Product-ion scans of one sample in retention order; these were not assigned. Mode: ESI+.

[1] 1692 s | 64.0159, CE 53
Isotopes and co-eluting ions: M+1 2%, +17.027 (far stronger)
peak m/z RA
1 59.0711 73
2 64.0186 100

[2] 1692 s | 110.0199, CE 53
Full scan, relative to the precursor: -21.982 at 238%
peak m/z RA
1 67.9977 89
2 83.6563 100
3 84.6840 98

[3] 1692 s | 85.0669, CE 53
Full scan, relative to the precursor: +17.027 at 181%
peak m/z RA
1 58.2098 86
2 68.4751 100

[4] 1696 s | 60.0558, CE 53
peak m/z RA
1 60.0449 100
2 60.0561 29
3 60.0812 15

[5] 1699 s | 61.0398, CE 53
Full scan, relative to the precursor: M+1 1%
peak m/z RA
1 61.0401 100

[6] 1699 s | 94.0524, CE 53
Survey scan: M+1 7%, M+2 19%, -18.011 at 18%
peak m/z RA
1 50.9153 47
2 54.0344 100
3 59.0803 62
4 71.0004 50

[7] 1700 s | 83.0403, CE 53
peak m/z RA
1 57.7067 48
2 57.9402 56
3 59.8669 65
4 74.0968 100

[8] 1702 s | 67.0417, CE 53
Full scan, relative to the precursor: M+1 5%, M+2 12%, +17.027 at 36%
peak m/z RA
1 58.0432 76
2 67.0421 100

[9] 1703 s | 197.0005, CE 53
peak m/z RA
1 52.4605 54
2 57.6610 56
3 69.2405 59
4 69.6053 57
5 72.9375 79
6 75.3469 61
7 75.5056 53
8 91.9504 100
9 103.3503 76

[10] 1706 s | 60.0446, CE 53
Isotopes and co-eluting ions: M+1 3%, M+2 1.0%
peak m/z RA
1 60.0449 100
2 60.0561 24
3 60.0813 13

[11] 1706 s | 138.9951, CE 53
peak m/z RA
1 63.5063 99
2 76.3017 88
3 95.9825 95
4 127.7635 97
5 133.7016 100

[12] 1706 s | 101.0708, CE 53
peak m/z RA
1 58.0292 10
2 59.0327 4
3 60.0449 100
4 61.0400 6

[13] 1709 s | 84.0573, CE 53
peak m/z RA
1 56.0499 100
2 67.0076 31
3 74.0966 32

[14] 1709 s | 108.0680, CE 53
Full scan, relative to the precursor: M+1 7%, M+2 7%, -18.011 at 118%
peak m/z RA
1 67.3145 89
2 80.7457 100

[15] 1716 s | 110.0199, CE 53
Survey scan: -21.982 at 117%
peak m/z RA
1 57.1064 90
2 60.7948 100

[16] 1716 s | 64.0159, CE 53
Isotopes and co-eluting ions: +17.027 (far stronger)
peak m/z RA
1 50.8266 80
2 51.2821 96
3 64.0186 100

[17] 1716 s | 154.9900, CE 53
peak m/z RA
1 56.1052 63
2 80.8420 66
3 90.9582 90
4 95.4527 81
5 114.0919 100
6 132.7415 67

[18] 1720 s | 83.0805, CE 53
peak m/z RA
1 51.9414 64
2 55.9594 64
3 74.0967 100

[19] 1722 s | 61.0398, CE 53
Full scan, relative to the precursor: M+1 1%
peak m/z RA
1 60.8860 1
2 61.0401 100
3 61.0847 2

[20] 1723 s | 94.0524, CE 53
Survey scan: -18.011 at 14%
peak m/z RA
1 51.4364 65
2 52.0100 65
3 54.0343 100
4 57.3634 72
5 63.3247 61
6 70.4968 74
7 79.3470 76

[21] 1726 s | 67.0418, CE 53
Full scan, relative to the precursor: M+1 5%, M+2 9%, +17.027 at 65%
peak m/z RA
1 58.5245 90
2 60.0905 96
3 61.8768 79
4 61.9512 99
5 62.1781 84
6 67.0421 100

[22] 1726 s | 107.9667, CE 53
peak m/z RA
1 58.5322 100

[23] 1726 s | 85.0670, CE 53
peak m/z RA
1 51.0726 100

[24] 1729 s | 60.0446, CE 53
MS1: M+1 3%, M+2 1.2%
peak m/z RA
1 60.0449 100
2 60.0561 16
3 60.0812 10

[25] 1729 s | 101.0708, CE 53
peak m/z RA
1 58.0291 9
2 59.0326 5
3 60.0449 100
4 61.0401 4

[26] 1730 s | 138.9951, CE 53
peak m/z RA
1 53.8158 79
2 58.7097 78
3 58.8182 79
4 64.6431 81
5 66.3901 73
6 72.2405 86
7 81.4495 86
8 111.5889 100
9 113.6285 84

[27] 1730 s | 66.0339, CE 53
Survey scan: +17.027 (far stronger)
peak m/z RA
1 57.8344 8
2 66.0342 100

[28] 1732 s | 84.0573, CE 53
peak m/z RA
1 56.0500 100
2 67.8898 32
3 74.0967 42

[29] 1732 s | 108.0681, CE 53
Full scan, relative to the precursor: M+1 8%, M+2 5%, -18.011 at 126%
peak m/z RA
1 53.1474 78
2 66.3143 81
3 74.1881 87
4 78.6495 100
5 103.2057 94

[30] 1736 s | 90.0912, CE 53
peak m/z RA
1 72.0811 100
2 90.0918 47

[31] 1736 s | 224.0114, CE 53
peak m/z RA
1 55.9349 13
2 56.9428 100
3 72.9375 99
4 90.9482 20
5 113.9641 50
6 115.0551 7
7 125.0159 51
8 131.9748 26
9 141.9594 7
10 154.9905 11
11 159.9692 16
12 207.0568 12

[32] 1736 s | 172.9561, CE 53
peak m/z RA
1 51.2538 30
2 67.8585 33
3 75.8463 48
4 76.9487 36
5 86.0968 100
6 98.6576 38
7 105.7450 41
8 153.3819 39
9 160.7755 44

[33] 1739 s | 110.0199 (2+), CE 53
peak m/z RA
1 53.6478 70
2 60.5472 80
3 64.1094 84
4 73.4932 92
5 78.0562 79
6 81.7423 78
7 111.9561 100
8 152.1895 95
9 184.9086 99

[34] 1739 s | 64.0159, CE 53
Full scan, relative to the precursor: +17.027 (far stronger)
peak m/z RA
1 53.6931 83
2 57.2762 71
3 57.6144 79
4 58.6737 80
5 64.0188 100

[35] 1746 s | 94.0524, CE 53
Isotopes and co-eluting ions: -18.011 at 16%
peak m/z RA
1 54.0343 100
2 79.9361 78
3 80.9444 92
4 90.8674 84

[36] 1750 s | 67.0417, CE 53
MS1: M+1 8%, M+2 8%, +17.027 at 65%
peak m/z RA
1 66.0342 100
2 66.5491 20
3 67.0294 86
4 67.0419 20
5 67.4012 19

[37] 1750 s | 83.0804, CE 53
peak m/z RA
1 50.9251 100

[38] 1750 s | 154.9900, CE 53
peak m/z RA
1 50.3104 75
2 53.3022 85
3 53.7783 91
4 93.9147 100
5 114.2533 97
6 127.4589 97

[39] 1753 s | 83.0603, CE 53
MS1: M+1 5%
peak m/z RA
1 57.6622 60
2 83.0608 100

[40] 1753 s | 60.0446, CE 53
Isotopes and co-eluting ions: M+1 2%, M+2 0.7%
peak m/z RA
1 60.0449 100
2 60.0812 10

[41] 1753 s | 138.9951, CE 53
peak m/z RA
1 55.2693 88
2 58.9335 90
3 60.8667 90
4 62.3310 95
5 69.6805 97
6 96.2918 97
7 130.6483 100

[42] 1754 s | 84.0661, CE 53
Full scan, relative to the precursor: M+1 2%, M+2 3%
peak m/z RA
1 53.1149 31
2 56.0499 100
3 58.6703 24
4 61.3382 24
5 62.1677 25
6 62.6147 26
7 70.6409 28
8 79.3245 26
9 80.8097 25

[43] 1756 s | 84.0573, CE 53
peak m/z RA
1 56.0500 100
2 65.0555 24

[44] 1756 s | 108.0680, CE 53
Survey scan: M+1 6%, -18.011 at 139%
peak m/z RA
1 50.9442 77
2 53.0581 84
3 54.0550 80
4 55.0462 71
5 56.9820 71
6 64.0571 71
7 69.0842 84
8 78.0437 82
9 86.9790 77
10 92.0790 76
11 93.9149 77
12 102.8526 100
13 105.9258 88

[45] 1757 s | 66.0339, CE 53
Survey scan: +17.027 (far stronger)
peak m/z RA
1 52.3301 8
2 66.0342 100

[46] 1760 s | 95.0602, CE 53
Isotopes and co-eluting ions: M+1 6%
peak m/z RA
1 55.0377 100

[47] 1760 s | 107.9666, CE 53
peak m/z RA
1 53.1106 77
2 90.9068 85
3 91.9511 100

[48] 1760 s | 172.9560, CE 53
peak m/z RA
1 50.3060 40
2 51.2910 39
3 55.5938 39
4 58.6848 35
5 59.3398 48
6 68.6247 48
7 86.0967 100
8 99.1492 50
9 105.4362 50
10 127.4137 52

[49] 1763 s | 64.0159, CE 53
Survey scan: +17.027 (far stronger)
peak m/z RA
1 51.8348 100
2 51.9471 77
3 52.1098 77
4 52.7748 77
5 56.6781 83
6 60.4085 79

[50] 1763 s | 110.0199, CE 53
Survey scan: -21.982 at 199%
peak m/z RA
1 51.7703 74
2 60.8977 85
3 68.2889 78
4 73.0687 88
5 79.6234 100
6 82.9473 77
7 91.1559 84

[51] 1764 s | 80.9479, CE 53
peak m/z RA
1 53.9980 20
2 54.0344 100
3 59.3418 4
4 73.4092 5

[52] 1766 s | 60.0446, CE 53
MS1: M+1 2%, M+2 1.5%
peak m/z RA
1 51.2608 100
2 53.0849 89

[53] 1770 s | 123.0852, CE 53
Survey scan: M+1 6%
peak m/z RA
1 80.0499 13
2 91.9517 6
3 95.0686 8
4 96.0449 9
5 96.0750 8
6 116.8709 5
7 123.0858 100

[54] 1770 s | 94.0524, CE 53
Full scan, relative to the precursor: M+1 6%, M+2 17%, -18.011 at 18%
peak m/z RA
1 54.0344 100
2 55.0002 59
3 68.1593 66

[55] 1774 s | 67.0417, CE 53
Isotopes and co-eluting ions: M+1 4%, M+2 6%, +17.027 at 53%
peak m/z RA
1 62.1306 74
2 64.6748 100

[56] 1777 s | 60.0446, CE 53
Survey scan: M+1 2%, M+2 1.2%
peak m/z RA
1 60.0449 100
2 60.0812 13

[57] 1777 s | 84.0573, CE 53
peak m/z RA
1 55.6771 51
2 55.6991 43
3 56.0502 100
4 61.1360 45
5 63.5332 40
6 65.2564 49
7 77.3879 48

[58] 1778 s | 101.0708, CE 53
peak m/z RA
1 58.0293 11
2 59.0325 5
3 60.0449 100
4 61.0401 6

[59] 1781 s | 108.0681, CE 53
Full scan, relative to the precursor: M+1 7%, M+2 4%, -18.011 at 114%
peak m/z RA
1 56.0123 41
2 58.7861 48
3 59.0804 41
4 89.7140 47
5 91.9508 100

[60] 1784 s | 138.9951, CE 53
peak m/z RA
1 59.3715 82
2 81.0460 95
3 89.8215 100

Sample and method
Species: Rattus norvegicus
Instrument: Thermo Q Exactive Orbitrap
Preparation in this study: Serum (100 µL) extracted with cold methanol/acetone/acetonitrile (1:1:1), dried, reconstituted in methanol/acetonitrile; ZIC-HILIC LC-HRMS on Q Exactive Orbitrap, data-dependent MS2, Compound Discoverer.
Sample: time: 3 weeks treatment; treatment: fluoxetine; material: serum; dose: 15 mg/kg/day; health: chronic social isolation (depression model)
Study: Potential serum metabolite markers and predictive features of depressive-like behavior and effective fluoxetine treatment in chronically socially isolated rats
